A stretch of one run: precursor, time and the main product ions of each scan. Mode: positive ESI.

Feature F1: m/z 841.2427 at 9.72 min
strong (>30%): 371.1047 495.4426 496.4420 601.5238 824.6885 841.2543
medium (5-30%): 341.0243 355.0666 445.1082 519.4327 521.4569 545.4731 567.4343 573.4929 576.5040 623.4982 624.5135 823.6890

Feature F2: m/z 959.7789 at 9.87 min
strong (>30%): 959.7874
medium (5-30%): 874.6901 899.6913 901.7119
weak (<5%): 59.0621 369.3492 597.4762 664.4524 681.4608 900.6675 900.7020 924.7809 942.9460

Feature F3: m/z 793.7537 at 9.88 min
strong (>30%): 494.4290 495.4404 496.4442 519.4410 520.4450 548.4755 575.5037 576.5069
medium (5-30%): 493.4247 521.4550 522.4604 547.4730 549.4851 550.4882 578.5200 603.5331 604.5358 776.6821

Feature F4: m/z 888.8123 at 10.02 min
strong (>30%): 577.5191
medium (5-30%): 575.5015 579.5358 601.5168 871.7409
weak (<5%): 88.1137 277.2189 313.2745 339.2894 573.4822 589.4846 603.5380 615.5035 853.7037

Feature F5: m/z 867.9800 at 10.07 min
strong (>30%): 88.1107 89.1148 563.7770 564.7884 566.5117 577.5229 580.5296
medium (5-30%): 88.1240 552.5107 563.8033 565.8259 578.5240 579.5075 579.5321 579.5530 599.5076 611.8781 612.8828

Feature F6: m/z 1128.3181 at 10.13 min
strong (>30%): 1128.3164
medium (5-30%): 355.0688 429.0876
weak (<5%): 207.0312 221.0837 281.0490 295.1035 341.0178 369.1216 415.0382 503.1064 577.1220 651.1486 1111.2865

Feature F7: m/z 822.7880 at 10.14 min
strong (>30%): 522.4597 523.4665 524.4758 525.4792 548.4763 549.4800 576.5059 577.5115
medium (5-30%): 521.4525 547.4736 550.4910 551.4948 575.5020 578.5215 579.5264 604.5374 605.5411 805.7159

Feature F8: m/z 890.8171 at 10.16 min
strong (>30%): 890.8078
medium (5-30%): 88.1125 577.5174 579.5329
weak (<5%): 575.5056 603.5363 605.5533 617.5134 873.7432

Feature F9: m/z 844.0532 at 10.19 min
strong (>30%): 793.7211 825.8043 825.8665
medium (5-30%): 135.1180 523.4669 599.4888

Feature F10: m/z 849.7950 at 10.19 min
strong (>30%): 549.4828 550.4872 551.4938 552.4983 574.4907 575.4938 576.4987 577.5100 578.5119 603.5234 604.5278 832.7386
medium (5-30%): 548.4764 553.5100 554.5131 573.4870 602.5226 814.7280

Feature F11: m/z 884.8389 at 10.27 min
strong (>30%): 563.5011 587.5057 599.5018 866.8334 867.7491
medium (5-30%): 264.2697 287.2364 313.2732 537.4898 565.5186 585.4878 586.5891 589.5167 597.4927 611.4963 611.5201 625.5233 849.7429

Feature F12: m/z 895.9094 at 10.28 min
strong (>30%): 88.1126 551.4966 551.5191 575.5095 576.4949 579.5180 580.5264 597.4824 600.5071 614.5900 623.4968 827.6948 830.6535 860.7061 860.7466 878.7640 879.7306
medium (5-30%): 878.7895

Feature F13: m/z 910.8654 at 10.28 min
strong (>30%): 589.5190 892.8491 893.7595
medium (5-30%): 262.2534 269.2279 287.2376 563.5030 577.5195 591.5370 611.5040 612.6078 613.5202 623.5044 625.5213 630.6171 637.5181 651.5388 828.7163

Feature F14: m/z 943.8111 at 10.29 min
strong (>30%): 88.1127
medium (5-30%): 89.1170 602.5191 632.5731 926.8079
weak (<5%): 661.4330

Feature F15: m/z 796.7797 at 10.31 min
strong (>30%): 523.4719 551.5034
medium (5-30%): 495.4413 579.5348
weak (<5%): 211.2050 239.2364

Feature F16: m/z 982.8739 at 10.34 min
strong (>30%): 982.8640
medium (5-30%): 102.1267
weak (<5%): 88.1135 281.0529 575.4916 576.4900 576.5140 578.5284 845.5460 848.7643 880.7444 881.7557 965.7934

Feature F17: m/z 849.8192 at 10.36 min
strong (>30%): 549.4877 550.4911 551.5029 552.5063 575.5030 576.5065 577.5185 578.5215 604.5392
medium (5-30%): 548.4762 603.5358 832.7482
weak (<5%): 239.2381 263.2381 313.2748 547.4739 814.7396 847.0630

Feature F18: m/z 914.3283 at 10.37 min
strong (>30%): 610.8737 914.3286
medium (5-30%): 609.8670 611.8790 612.8846 613.8876
weak (<5%): 608.8611 614.9003

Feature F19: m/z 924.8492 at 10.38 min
strong (>30%): 577.5206 603.5359 625.5204 651.5367 907.7770
medium (5-30%): 203.1801 269.2278 287.2385 313.2571 339.2912 575.5065 601.5188 623.5032 627.5357 889.7632
weak (<5%): 265.2533 341.3043 921.8403

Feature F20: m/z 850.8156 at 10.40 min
strong (>30%): 551.4982 552.5068 553.5114 576.5081 577.5107
medium (5-30%): 549.4852 550.4910 575.5031 578.5217 579.5255 604.5352 605.5413
weak (<5%): 263.2366 314.2757 548.4779 603.5344 833.7579 848.0565

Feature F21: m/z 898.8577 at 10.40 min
strong (>30%): 577.5190 599.5032 601.5189 625.5199 881.7601
medium (5-30%): 269.2252 287.2371 313.2724 339.2902 551.5050 575.5036 579.5337 597.4860 603.5325
weak (<5%): 203.1783 627.5366 863.7429 895.9117

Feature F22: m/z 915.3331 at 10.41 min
strong (>30%): 610.8731 611.8796 612.8854 915.3339
medium (5-30%): 609.8643 613.8928
weak (<5%): 614.8908 912.4118

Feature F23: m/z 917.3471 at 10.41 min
strong (>30%): 612.8846 613.8911 917.3456
medium (5-30%): 611.8796 614.8956
weak (<5%): 610.8806 610.9272 914.4081

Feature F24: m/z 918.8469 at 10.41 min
strong (>30%): 613.8903 614.8948
medium (5-30%): 612.8860 918.8491
weak (<5%): 88.1124 611.9018 615.8975

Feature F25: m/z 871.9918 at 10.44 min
strong (>30%): 574.4871 575.5014 598.4897 599.4996 600.5004 601.5162 854.7472
medium (5-30%): 549.5035 551.4921 573.4934 574.5211 574.6114 576.5116 577.5231 597.4702 853.8438 853.8788 855.7957

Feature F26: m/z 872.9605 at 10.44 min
strong (>30%): 575.5033 599.5045 855.7437
medium (5-30%): 313.2733 551.5022 573.4900 577.5189 601.5217
weak (<5%): 261.2247 263.2380 287.2346 603.5322 837.7122

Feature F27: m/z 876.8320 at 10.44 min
strong (>30%): 575.5029 576.5076 577.5121 578.5223 579.5255 602.5228 603.5267 859.7670
medium (5-30%): 601.5192 604.5377 605.5421 841.7525
weak (<5%): 263.2358 264.2402 574.4904 580.5405 581.5430 873.9924

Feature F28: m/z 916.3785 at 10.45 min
strong (>30%): 611.8796 612.8861 613.8918
medium (5-30%): 610.8738 614.8931
weak (<5%): 913.4146

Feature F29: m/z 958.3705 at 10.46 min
strong (>30%): 958.3755
weak (<5%): 59.0636 102.1286 612.8812 923.3007 923.3513 955.3384

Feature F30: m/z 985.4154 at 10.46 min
strong (>30%): 985.4100
medium (5-30%): 88.1126 102.1295
weak (<5%): 103.0824 281.0557 283.0563 341.0127 372.1172 431.0826 506.0978 602.5205 603.5543 968.2521

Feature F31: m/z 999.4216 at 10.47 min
strong (>30%): 603.5363 999.4277
medium (5-30%): 88.1108 102.1288 264.2600 371.1047 879.7394 894.8304 946.6922 964.2654
weak (<5%): 356.0670 429.0975 503.1175 599.4869

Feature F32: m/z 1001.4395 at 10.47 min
strong (>30%): 1001.4440
medium (5-30%): 102.1289 652.5468 656.5730 700.5290 919.2689
weak (<5%): 88.1148 103.0864 118.0796 601.5172 655.5463 656.5387 679.5624 699.5145 867.7720 941.7350 966.2474 998.4556

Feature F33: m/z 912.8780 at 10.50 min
strong (>30%): 591.5338 894.8661
medium (5-30%): 264.2675 269.2272 287.2370 565.5168 599.5060 611.4973 613.5212 614.6224 615.5296 625.5171 627.5363 630.6204 632.6360 639.5346 895.7754
weak (<5%): 203.1788

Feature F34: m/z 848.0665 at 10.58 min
strong (>30%): 549.4845 550.4997 574.4993 575.5022 577.4954 830.8423
medium (5-30%): 547.4651 548.4662 548.4828 551.4861 551.5049 575.5225 576.5071 577.5294 577.5565 602.5061 603.5330

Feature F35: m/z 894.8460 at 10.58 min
strong (>30%): 894.8351
medium (5-30%): 88.1135 829.6584 877.7202
weak (<5%): 59.0602 551.4940 551.5281 552.5122 577.5177 578.5119 578.5270 603.5381 614.6396 623.4784 834.7627 859.7047 877.7772 892.0303

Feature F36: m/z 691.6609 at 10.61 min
strong (>30%): 369.3517 370.3553
weak (<5%): 135.1159 147.1166 161.1312 162.1347 175.1486 203.1791 233.2246 243.2104 257.2258 259.2417 287.2741 288.2777 674.5928

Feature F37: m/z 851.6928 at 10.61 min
strong (>30%): 551.5032 552.5061 577.5182 578.5216
medium (5-30%): 550.4901
weak (<5%): 239.2372 265.2521 549.4855 579.5332 580.5361 605.5490 606.5540 834.7625 849.0659

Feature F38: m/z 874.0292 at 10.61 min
strong (>30%): 552.5037 575.5018 576.5091 577.5167 578.5218 600.5078 856.7443
medium (5-30%): 265.2722 573.4797 574.4715 574.4985 574.5784 599.4862 600.4847 601.5228 602.5161 857.7491 871.9743

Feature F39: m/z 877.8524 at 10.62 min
strong (>30%): 576.5066 577.5176 578.5209 580.5365 603.5336 604.5374
medium (5-30%): 575.5039 579.5339 606.5516 860.7800
weak (<5%): 239.2373 265.2527 266.2570 313.2741 339.2887 605.5523 842.7663 875.0048

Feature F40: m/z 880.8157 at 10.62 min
strong (>30%): 880.8137
medium (5-30%): 578.5201 579.5258 580.5294 581.5342 605.5388 606.5443 607.5472
weak (<5%): 266.2528 576.5050 577.5152 582.5367 582.5597 583.5485 603.5284 604.5389 863.8026

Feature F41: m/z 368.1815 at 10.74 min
strong (>30%): 88.1130 89.1155
medium (5-30%): 90.1193 161.1278 179.1848 199.9674 215.1817 233.2291 243.2044 247.2415 257.2255 259.2391 323.3144 368.1870
weak (<5%): 201.1580 205.1998 273.2611 287.2794

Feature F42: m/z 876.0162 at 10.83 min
strong (>30%): 575.5083 576.5054 577.5219 578.5270 601.5187 602.5225
medium (5-30%): 603.5297 604.5239 604.5490 840.7864 857.7292 858.7564 858.7875
weak (<5%): 263.2355 590.5607 858.8705

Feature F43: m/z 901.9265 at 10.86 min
strong (>30%): 579.5353 601.5162 602.5237 604.5400
medium (5-30%): 600.5306 602.6225 603.5301 628.5453 866.7979 884.7814 901.9314
weak (<5%): 263.2388 578.5119 580.5383 599.4972 600.5013 605.5720 606.5375

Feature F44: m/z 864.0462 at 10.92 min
strong (>30%): 563.5381 564.5424 589.5495 590.5580 846.7947
medium (5-30%): 577.5094 578.5193
weak (<5%): 97.1031 307.2953 566.5434 579.5367 592.5716 604.5300 604.5568 846.9120

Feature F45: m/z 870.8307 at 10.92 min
strong (>30%): 870.8254
medium (5-30%): 580.5356 581.5401 582.5428 583.5441
weak (<5%): 571.4631 573.4875 575.4957 579.5344 580.5723 596.5323 597.4747 597.5015 599.5071 853.7230 853.7527

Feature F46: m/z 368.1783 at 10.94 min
strong (>30%): 88.1130 89.1153
medium (5-30%): 133.1018 135.1180 147.1202 151.1491 161.1265 175.1488 189.1655 203.1754 215.1779 229.2021 233.2308 243.2108 257.2439 259.2353 285.2594 307.9142

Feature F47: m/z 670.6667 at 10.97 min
strong (>30%): 369.3517 370.3557 371.3582
weak (<5%): 135.1155 147.1164 148.1212 161.1329 162.1352 175.1481 234.2320 243.2112 244.2133 259.2386 288.2787

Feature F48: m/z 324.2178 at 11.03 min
strong (>30%): 149.0226 279.1636 324.2191
medium (5-30%): 205.0873 289.1895
weak (<5%): 88.1171 115.0693 139.0134 264.0088 264.2612 264.9919 282.2780 307.2274

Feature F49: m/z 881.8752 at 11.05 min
strong (>30%): 579.5345 580.5387 608.5695
medium (5-30%): 552.5058 607.5660
weak (<5%): 524.4743 551.5031 593.5518 594.5519 636.5964 664.6352 879.0164

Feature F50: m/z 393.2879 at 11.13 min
strong (>30%): 149.0224 150.0263 151.0296 393.2910
medium (5-30%): 114.1325 167.0297 168.0382 169.0414 280.1571 281.1743
weak (<5%): 57.0776 71.0843 72.0929 113.1351 121.0257 122.0308 279.1462 280.1765

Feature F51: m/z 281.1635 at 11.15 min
strong (>30%): 149.0228 150.0259 151.0285
medium (5-30%): 206.0891 207.0886 281.1647
weak (<5%): 121.0291 122.0315 123.0318 198.1567 205.0846 221.1073 239.0945

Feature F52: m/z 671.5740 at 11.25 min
strong (>30%): 370.3531 671.5699
medium (5-30%): 369.3516
weak (<5%): 147.1114 161.1305 165.1661 175.1518 233.2254 303.2257 363.3083 372.3629 398.3735

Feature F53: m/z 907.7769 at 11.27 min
strong (>30%): 907.7672
medium (5-30%): 606.5538 608.5618
weak (<5%): 551.5024 577.4998 578.5364 605.5171 605.5546 607.5280 607.5668 607.5957 608.5881 625.5145 633.5958 634.5874 872.8602 890.8239 905.9362

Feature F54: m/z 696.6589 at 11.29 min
strong (>30%): 369.3508 581.5410 696.6617
medium (5-30%): 397.3840
weak (<5%): 149.1306 161.1376 259.2382 287.2627 327.2271 397.3533 408.2732 579.5372 581.5048 678.8260 679.4282 679.5175 679.5562

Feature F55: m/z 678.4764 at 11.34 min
strong (>30%): 678.4767
medium (5-30%): 580.5406 661.4428
weak (<5%): 133.0846 167.1102 175.1029 177.1236 221.1393 247.2094 291.2290 335.2657 535.3029 535.3387 579.5475 618.1715 661.6906

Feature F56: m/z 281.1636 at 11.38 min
strong (>30%): 149.0232 150.0262 151.0281
medium (5-30%): 205.0882 206.0902 207.0923
weak (<5%): 57.0729 65.0437 93.0331 121.0279 122.0343 123.0303

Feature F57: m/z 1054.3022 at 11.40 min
strong (>30%): 1054.2915
medium (5-30%): 355.0722
weak (<5%): 221.0747 281.0627 281.0793 429.0789 429.1093 503.1186 577.1231

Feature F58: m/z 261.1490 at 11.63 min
strong (>30%): 98.9738 99.9784 160.0304 160.9893 242.9651
medium (5-30%): 98.9857 139.9943 141.0056 142.0361 158.9907 159.0209 159.0343 159.9956 201.0610
weak (<5%): 118.9738

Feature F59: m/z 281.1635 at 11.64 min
strong (>30%): 149.0231 150.0265 151.0283 281.1667
medium (5-30%): 206.0902 207.0925
weak (<5%): 121.0276 122.0303 123.0324 205.0844

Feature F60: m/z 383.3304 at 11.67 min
strong (>30%): 301.1411 383.3309
weak (<5%): 81.0714 88.1134 103.1330 157.0995 247.2390 300.1921 301.2082

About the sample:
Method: positive mode QTOF lipidomics
Run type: pooled QC
Dataset: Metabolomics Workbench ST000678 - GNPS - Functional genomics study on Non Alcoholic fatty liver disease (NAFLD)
